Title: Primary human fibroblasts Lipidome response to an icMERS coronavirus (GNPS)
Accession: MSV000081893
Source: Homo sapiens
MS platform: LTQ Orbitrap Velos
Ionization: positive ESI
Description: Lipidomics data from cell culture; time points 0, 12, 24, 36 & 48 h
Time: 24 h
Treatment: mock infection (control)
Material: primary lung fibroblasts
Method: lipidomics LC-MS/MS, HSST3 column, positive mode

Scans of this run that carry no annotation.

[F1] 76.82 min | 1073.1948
strong (>30%): 424.1608 431.8558 641.1766 670.7281 764.3519 1055.1119

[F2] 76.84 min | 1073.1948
strong (>30%): 1055.1580 1056.3065
medium (5-30%): 687.9218 946.0724 1013.2041 1015.0078 1054.3989
weak (<5%): 519.6016 685.8488 717.1604 789.8973 910.1108 999.7491 1029.0453

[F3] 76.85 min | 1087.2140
strong (>30%): 98.9558 101.0629 143.1155 161.1565 199.7939 200.0568 227.8487 408.4513 454.7231 558.2825 586.0200 778.7317 882.9556 935.6110 1056.9020

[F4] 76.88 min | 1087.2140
strong (>30%): 1027.2006 1028.9429 1069.2035 1070.2650
medium (5-30%): 464.6716 511.2667 561.8094 607.1754 920.1270 945.8921 953.1564 985.8397 989.1639 1000.4393 1012.9468 1042.1875 1048.3174 1051.4136 1052.3187 1054.6874 1055.7953 1057.5428

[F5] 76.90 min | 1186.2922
strong (>30%): 1169.4866
medium (5-30%): 553.7033 584.6671 838.8657 849.0135 852.9288 864.2240 865.2534 905.8052 911.1854 916.2339 931.1254 948.0560 962.0343 1035.2284 1051.6014 1125.6035 1128.0764 1132.1577 1140.4838 1161.7571 1170.4474

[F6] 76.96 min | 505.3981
strong (>30%): 487.4716 496.8667
medium (5-30%): 221.1969 281.1593 283.0449 417.1305 429.4139 430.3147 445.5111 446.3868 447.4679 449.3388 469.3881 470.4113 488.3996 489.1395
weak (<5%): 319.2961 355.1495 387.2278 406.3649 407.2426 427.3010

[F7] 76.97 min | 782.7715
strong (>30%): 184.0727 665.7341
medium (5-30%): 146.9814 577.5181 599.5004 664.7264 723.4859

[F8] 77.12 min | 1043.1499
strong (>30%): 184.0727
medium (5-30%): 98.9278 100.0067 106.8966 123.1160 128.0039 132.0565 259.1656 438.0683 505.4930 538.6123 695.4067 816.0244 855.0201 909.5697

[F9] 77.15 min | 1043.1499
strong (>30%): 1008.3849 1025.3483 1026.2642
medium (5-30%): 658.8884 674.9130 687.7308 711.9402 790.6476 857.8789 887.8330 893.4067 910.9518 917.3004 955.4520 956.9988 980.2904 983.1482 984.0187 1007.3152 1009.3193 1011.2266 1027.2911

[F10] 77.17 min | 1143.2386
strong (>30%): 1125.4637 1126.5131
medium (5-30%): 622.9321 808.6783 891.8601 923.3605 1046.3665 1083.3292 1090.3612 1099.1570
weak (<5%): 823.9447 1084.5815 1108.0569

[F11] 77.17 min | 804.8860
strong (>30%): 184.0728 804.8925
medium (5-30%): 300.3254 356.3878

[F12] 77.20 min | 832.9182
strong (>30%): 184.0728 338.3769 832.9235
medium (5-30%): 300.3247 744.8304
weak (<5%): 328.3544

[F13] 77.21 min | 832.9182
strong (>30%): 300.3359
medium (5-30%): 355.0668 356.2745 745.0018 773.5641 814.9619 815.9432

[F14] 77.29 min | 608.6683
strong (>30%): 590.8046
medium (5-30%): 591.7847

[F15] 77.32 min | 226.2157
strong (>30%): 86.1061 166.0865 167.1262 208.1592
medium (5-30%): 122.1217 141.1086 150.0854 168.1733 169.2188 184.1748 209.1724

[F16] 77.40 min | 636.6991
strong (>30%): 618.8055 619.7875
medium (5-30%): 324.3993

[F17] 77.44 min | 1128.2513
strong (>30%): 1031.3071 1111.2446
medium (5-30%): 594.4406 736.9277 791.4458 802.9044 861.0325 875.2855 943.9587 967.7867 976.0879 986.9742 1027.3660 1050.1744 1053.0461 1067.9983 1069.9180 1079.1389 1085.1841 1086.4351 1112.3070 1112.9705

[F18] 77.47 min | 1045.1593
strong (>30%): 95.0851 155.9884 193.0486 254.1674 266.7734 424.9297 434.8815 456.6809 577.5684

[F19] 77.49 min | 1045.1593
strong (>30%): 985.9230 1027.1207 1028.1989
medium (5-30%): 550.7894 551.7841 684.8306 694.3834 761.8951 766.0103 801.9639 817.2158 894.4309 918.1472 947.5051 955.1467 957.2917 958.0177 983.1537 985.0516 998.2689 1007.9391 1013.2192

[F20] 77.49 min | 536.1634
strong (>30%): 149.0445 281.0504 299.0609 415.0354
medium (5-30%): 167.0550 221.0837 223.0629 239.0941 341.0167 344.9755 359.0275 417.8562 476.8688 503.1060

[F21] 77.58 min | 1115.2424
strong (>30%): 106.8970 156.1654 301.3544 317.1633 371.7902 544.8903 590.0558 932.0478

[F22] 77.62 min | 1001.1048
strong (>30%): 983.1478 984.2338
medium (5-30%): 520.7108 645.9254 648.8384 664.9795 674.8055 687.6216 714.6117 717.4276 746.3657 873.3827 886.8002 916.6969 941.0470 942.0461 943.0464 954.7014 958.8250 965.1261 966.2744 985.1239

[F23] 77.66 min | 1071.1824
strong (>30%): 1054.2996
medium (5-30%): 816.4142 1053.0979
weak (<5%): 914.0112

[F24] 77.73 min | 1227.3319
strong (>30%): 1227.3468
medium (5-30%): 1166.2750 1167.2428 1192.4050 1209.4712 1210.4008
weak (<5%): 544.3314 595.8480 606.6744 638.7623 690.0012 891.0414 932.6432 977.5350 1105.9077 1130.4166 1139.1385 1150.6681 1168.1747 1169.1710 1179.5072 1215.0709

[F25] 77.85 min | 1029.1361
strong (>30%): 1011.1704 1012.3091
medium (5-30%): 379.4500 941.5969 959.2885 969.0187 992.9830 994.3342 998.8319 1013.1752
weak (<5%): 310.3714 347.2000 870.9711 971.1348 986.1183

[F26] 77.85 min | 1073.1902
strong (>30%): 182.0203 261.2608 336.9693 445.4353 452.7975 461.6635 722.5146 987.0016 1013.3286 1019.9516

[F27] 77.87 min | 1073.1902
strong (>30%): 1054.9949 1056.2550
medium (5-30%): 503.8399 621.8240 685.8275 791.9175 835.2694 836.8727 841.0630 890.8979 922.8405 923.9325 968.9976 976.2052 980.7430 988.5210 1013.1033 1015.0481 1027.1550 1037.2264 1042.9902 1064.2640

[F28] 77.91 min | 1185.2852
strong (>30%): 1167.2971 1168.4581
medium (5-30%): 610.8163 885.9553 944.4076 1045.2151 1055.0319 1057.3303 1071.5557 1095.3827 1128.4149 1169.4250
weak (<5%): 572.0131 630.9244 648.0256 746.8458 800.1049 876.1040 1099.4218 1104.4001 1158.5431

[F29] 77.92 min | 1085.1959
strong (>30%): 1085.1824
medium (5-30%): 90.0744 106.8939 116.9315 131.8786 136.1238 188.1431 199.9412 254.1302 324.1745 324.3928 387.3997 410.2470 704.6160 766.2670 772.9503 848.2569 1067.2142

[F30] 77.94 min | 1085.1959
strong (>30%): 1067.2551 1068.3392
medium (5-30%): 318.2297 452.4985 577.4637 775.0316 787.7054 817.9504 832.6388 844.9824 851.1228 866.1837 967.3372 998.0018 1024.8900 1026.1774 1039.6932 1043.1787 1048.4236 1050.1724 1053.0607 1057.3386

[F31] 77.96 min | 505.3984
strong (>30%): 487.4387
medium (5-30%): 222.1519 281.0759 282.0907 282.9968 405.4673 417.1897 445.3514 447.3605 460.2755 461.4431 463.3039 469.5509 488.4127 489.1530 496.8521
weak (<5%): 299.0099 415.2329

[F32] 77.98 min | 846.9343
strong (>30%): 184.0727 846.9366
medium (5-30%): 296.3297 356.3878 534.5957 590.6580 828.9242

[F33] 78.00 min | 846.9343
strong (>30%): 356.3972
medium (5-30%): 828.9006 829.9658

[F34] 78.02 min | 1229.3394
strong (>30%): 1211.5988 1212.6512
medium (5-30%): 665.3973 672.8775 753.5449 793.8193 833.8474 894.9761 963.1117 1047.1672 1075.4606 1078.2695 1090.6249 1100.1302 1139.5780 1141.2968 1146.6031 1169.1847 1191.4755 1193.8790 1199.6458 1201.3026

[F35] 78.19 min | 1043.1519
strong (>30%): 1025.1326 1026.2271
medium (5-30%): 503.0993 707.5430 715.5496 754.9537 830.7539 910.4591 941.8438 968.3198 983.1633 984.3138 990.1354 999.0310 1000.3242 1007.2085 1008.3531
weak (<5%): 434.6892 437.4791 739.8353 802.7797 1009.5217

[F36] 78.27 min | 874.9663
strong (>30%): 300.3538
medium (5-30%): 184.0626 856.9680 858.0177
weak (<5%): 575.7058

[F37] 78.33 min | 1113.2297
strong (>30%): 1053.1091 1095.0411 1096.2520
medium (5-30%): 636.8574 776.8862 812.2996 815.0526 817.9043 833.7086 843.4825 959.3071 1009.4376 1016.2794 1017.2389 1054.0255 1055.8514 1068.4351 1073.3358 1077.7505 1083.0856 1085.3689 1086.9319

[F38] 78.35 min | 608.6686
strong (>30%): 590.8340 591.8094
medium (5-30%): 296.4003 352.4782

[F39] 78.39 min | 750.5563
strong (>30%): 364.2780 387.4237 390.3796 732.6514 733.6083
medium (5-30%): 184.0941 361.3875 365.3282 392.3259 609.6866 626.7206 633.7822 651.8713 652.7808 665.5807 690.7196 691.6224 692.5475 706.7302 707.6718 714.4982 715.7045

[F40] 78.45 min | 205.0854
strong (>30%): 145.1402 149.1111 163.1486 187.1303 188.0913
medium (5-30%): 95.1009 113.1258 121.1154 135.1207 137.0498 143.0337 144.1759 145.9875 147.1138 163.9240 177.1647 182.0015
weak (<5%): 94.0616 108.0283 175.0939

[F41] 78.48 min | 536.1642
strong (>30%): 149.0446 281.0505 299.0611 415.0357
medium (5-30%): 167.0551 221.0841 223.0631 239.0947 341.0167 344.9756 359.0279 417.8562 476.8695 503.1066

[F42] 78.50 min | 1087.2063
strong (>30%): 91.1023 106.8988 121.0789 151.0466 184.0732 235.2564 260.9370 387.8242 394.2881 600.8899 746.0198 1079.5460

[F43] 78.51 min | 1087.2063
strong (>30%): 1069.2292 1070.3748
medium (5-30%): 301.3544 451.5272 502.7743 611.0891 738.9584 819.3533 834.8774 946.2314 954.6289 963.8428 983.1968 991.5457 1002.3633 1026.8553 1027.9406 1028.9468 1045.1169 1052.2632 1055.4664 1059.3257

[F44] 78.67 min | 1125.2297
strong (>30%): 1107.3267 1108.3949
medium (5-30%): 309.2762 500.3176 519.7647 602.7942 603.8346 657.9546 687.9299 708.6190 785.4137 800.3644 857.0280 869.2367 982.6874 999.2081 1021.9612 1062.5437 1065.7822 1078.3779 1095.3325 1097.3734

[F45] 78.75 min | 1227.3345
strong (>30%): 1210.5035
medium (5-30%): 1192.5411 1209.2717 1212.5029
weak (<5%): 821.7362 928.2214 949.1512 1129.5465 1174.7562 1184.8254

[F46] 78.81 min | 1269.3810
strong (>30%): 1269.3900
medium (5-30%): 1251.3242 1252.4655
weak (<5%): 413.6853 561.7798 582.6879 678.6107 679.6990 680.6879 692.5127 694.7708 701.0046 921.2361 935.9061 965.0249 969.2747 1023.2710 1074.1478 1085.3363 1208.1411 1225.0073 1233.4508

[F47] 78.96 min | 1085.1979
strong (>30%): 1024.9598 1067.3463 1068.3898
medium (5-30%): 296.3642 448.2984 522.6979 647.8438 665.0356 715.7699 763.6823 818.8450 829.2046 897.7926 967.3743 982.1038 987.2343 1025.8573 1046.9277 1050.4865 1057.5386 1058.2010 1076.8798

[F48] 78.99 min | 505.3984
strong (>30%): 487.4818
medium (5-30%): 283.1859 417.3721 431.4811 445.3303 447.3841 461.4786 469.5492 488.3813 489.1182 497.1171
weak (<5%): 209.0528 385.3218

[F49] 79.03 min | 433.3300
strong (>30%): 127.1585 141.1662 275.1804 289.0483 320.9599 322.9512 416.3352
medium (5-30%): 85.1215 99.0889 149.0265 208.9916 211.0286 293.2655 307.1937 319.0467 321.9615 324.0306 373.2148 375.3860 397.4305

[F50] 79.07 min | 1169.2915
strong (>30%): 1081.8290 1151.1967 1152.3824
medium (5-30%): 410.3995 634.8503 665.4205 772.7753 821.8246 835.7751 851.4414 860.9655 940.2189 1051.6179 1055.0559 1066.7871 1109.9912 1121.5675 1123.6940 1125.7930 1136.5520 1153.2878 1154.3199

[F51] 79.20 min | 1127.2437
strong (>30%): 1109.2770 1110.5289
medium (5-30%): 563.8995 673.7295 787.9949 789.2239 843.4496 857.7023 863.9161 873.0551 955.5917 969.1890 977.8544 993.9342 1030.8560 1033.1112 1041.2494 1042.4573 1049.7004 1067.9736 1081.9222 1117.1194

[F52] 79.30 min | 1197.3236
strong (>30%): 1197.3352
medium (5-30%): 1179.6315 1180.4434
weak (<5%): 454.3733 534.6753 584.5859 646.9326 658.6081 845.9966 896.2345 900.1875 983.5453 1005.7034 1027.4293 1101.0609 1133.3884 1135.1692 1136.6191 1139.5586 1140.2877 1161.4316 1167.7003

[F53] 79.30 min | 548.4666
strong (>30%): 96.8824 109.1008 121.0994 123.1180 133.0849 140.9914 169.9914 186.1539 197.8185 199.2004 201.0172 212.9587 296.3336 308.7637 398.3858 410.2675 506.5983

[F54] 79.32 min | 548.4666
strong (>30%): 475.4149 530.5905 531.4728
medium (5-30%): 306.1960 362.3969 380.3182 393.3979 399.3047 434.3160 449.2300 463.3949 476.4562 477.4641 488.0136 489.2969 490.3660 491.8820 503.3895 512.4293 513.4556 529.9246 532.4850

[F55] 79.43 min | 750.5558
strong (>30%): 364.3335 387.3525 390.4261 690.5261 732.6077 733.6276
medium (5-30%): 361.3820 392.4532 494.5058 576.7537 603.7108 609.8430 618.8455 619.9168 624.5405 626.7126 692.6023 706.6451 707.6823 714.8932 715.6818 734.5753

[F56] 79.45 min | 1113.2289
strong (>30%): 1053.4199 1095.2516 1096.2386
medium (5-30%): 519.1465 574.5769 732.7384 746.9207 754.7477 838.9114 846.0570 877.7450 881.8977 904.2378 915.6346 961.9076 983.0806 1067.4180 1068.5907 1070.3275 1082.9164 1085.1226 1097.2396

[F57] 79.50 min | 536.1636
strong (>30%): 149.0445 281.0504 299.0609 415.0355
medium (5-30%): 167.0550 221.0838 223.0629 239.0941 341.0168 344.9755 359.0275 417.8561 476.8690 503.1064

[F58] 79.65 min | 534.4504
strong (>30%): 474.1494 516.4557 517.4858
medium (5-30%): 227.1696 379.1249 385.3167 416.3473 434.2233 446.4458 449.3520 456.4764 462.7713 472.4806 474.9643 475.8643 477.4503 489.4618 490.7307 491.3622 498.5225 499.3410 525.9802

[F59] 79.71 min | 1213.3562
strong (>30%): 1171.0643 1195.7935 1196.5281
medium (5-30%): 474.5172 630.8389 638.5618 812.0232 874.7297 890.2330 898.5745 911.0758 968.7086 997.4165 1075.9066 1087.2107 1098.4818 1124.3510 1129.1321 1138.6116 1140.3057 1155.6680 1158.3007

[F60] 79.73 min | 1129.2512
strong (>30%): 588.6388 1071.2087 1111.3763 1112.3300
medium (5-30%): 469.4792 534.7841 537.0546 585.2969 727.6949 736.6947 794.1129 877.7366 941.7745 1001.2218 1027.6404 1032.4886 1033.1418 1040.0509 1067.1431 1069.0718 1070.3015 1113.0774

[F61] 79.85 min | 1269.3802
strong (>30%): 1252.6115
medium (5-30%): 694.7308 874.5702 1153.6541 1226.5674 1237.6139 1251.5575
weak (<5%): 948.8503 950.1213 1069.8511 1072.9153 1181.4359 1208.9177 1220.2766 1261.1720

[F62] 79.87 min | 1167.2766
strong (>30%): 1149.3219 1150.2491
medium (5-30%): 291.1321 602.7759 953.9718 957.3083 967.9668 974.5273 977.8778 1004.9899 1027.3269 1106.1628 1107.1611 1108.2781 1109.2339 1110.2845 1121.1558 1123.1300 1124.4214 1132.4111 1137.3444 1150.9509

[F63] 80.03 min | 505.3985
strong (>30%): 445.3802 487.4100
medium (5-30%): 221.2128 235.1183 281.1542 282.1144 283.1145 355.1142 356.2824 358.0027 389.4157 417.0690 419.9680 420.8574 446.3623 447.4360 459.4305 462.1328 464.3494 469.5696 488.3853 496.9905
